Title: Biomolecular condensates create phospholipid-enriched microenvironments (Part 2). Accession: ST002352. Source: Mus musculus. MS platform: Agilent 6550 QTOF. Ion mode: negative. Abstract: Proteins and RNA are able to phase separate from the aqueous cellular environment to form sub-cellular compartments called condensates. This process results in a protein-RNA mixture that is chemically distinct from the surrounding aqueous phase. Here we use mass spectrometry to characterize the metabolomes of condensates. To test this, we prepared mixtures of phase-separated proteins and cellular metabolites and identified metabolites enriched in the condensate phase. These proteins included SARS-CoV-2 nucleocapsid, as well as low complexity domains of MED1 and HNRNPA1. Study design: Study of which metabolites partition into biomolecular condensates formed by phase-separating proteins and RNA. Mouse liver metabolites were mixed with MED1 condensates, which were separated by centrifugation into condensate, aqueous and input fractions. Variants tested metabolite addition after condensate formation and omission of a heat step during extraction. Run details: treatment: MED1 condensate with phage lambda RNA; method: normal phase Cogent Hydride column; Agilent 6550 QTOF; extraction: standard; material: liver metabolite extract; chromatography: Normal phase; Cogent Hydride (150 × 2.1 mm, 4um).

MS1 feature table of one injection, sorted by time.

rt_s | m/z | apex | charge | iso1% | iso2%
92 | 418.272 | 1.6e4 | - | - | -
92 | 483.012 | 1.4e4 | - | - | -
92 | 306.034 | 1.4e4 | - | - | -
92 | 439.011 | 1.4e4 | - | - | -
92 | 508.034 | 1.3e4 | - | - | -
92 | 207.004 | 1.3e4 | - | - | -
92 | 837.029 | 1.2e4 | - | - | -
92 | 839.030 | 1.2e4 | - | - | -
92 | 877.032 | 1.2e4 | - | - | -
93 | 403.066 | 4.0e4 | - | - | -
93 | 155.001 | 3.6e4 | - | - | -
93 | 439.137 | 2.1e4 | - | - | -
93 | 222.950 | 1.9e4 | - | - | -
93 | 287.001 | 1.8e4 | - | - | -
93 | 303.000 | 1.8e4 | - | - | -
93 | 320.998 | 1.8e4 | - | - | -
93 | 329.233 | 1.5e4 | - | - | -
93 | 270.997 | 1.4e4 | - | - | -
93 | 515.458 | 1.3e4 | - | - | -
93 | 276.025 | 1.2e4 | - | - | -
94 | 426.995 | 2.7e4 | - | - | -
94 | 204.067 | 2.5e4 | - | - | -
94 | 399.179 | 1.8e4 | - | - | -
94 | 669.630 | 1.7e4 | - | - | -
94 | 280.991 | 1.7e4 | - | - | -
94 | 416.088 | 1.5e4 | - | - | -
94 | 422.287 | 1.5e4 | - | - | -
94 | 126.905 | 1.4e4 | - | - | -
94 | 170.997 | 1.3e4 | - | - | -
94 | 777.027 | 1.3e4 | - | - | -
94 | 393.010 | 1.3e4 | - | - | -
94 | 200.020 | 1.3e4 | - | - | -
94 | 865.032 | 1.2e4 | - | - | -
94 | 859.034 | 1.1e4 | - | - | -
95 | 406.306 | 4.4e4 | - | - | -
95 | 420.288 | 3.6e4 | - | - | -
95 | 457.221 | 1.7e4 | - | - | -
95 | 683.645 | 1.6e4 | - | - | -
95 | 309.102 | 1.6e4 | - | - | -
95 | 697.662 | 1.5e4 | - | - | -
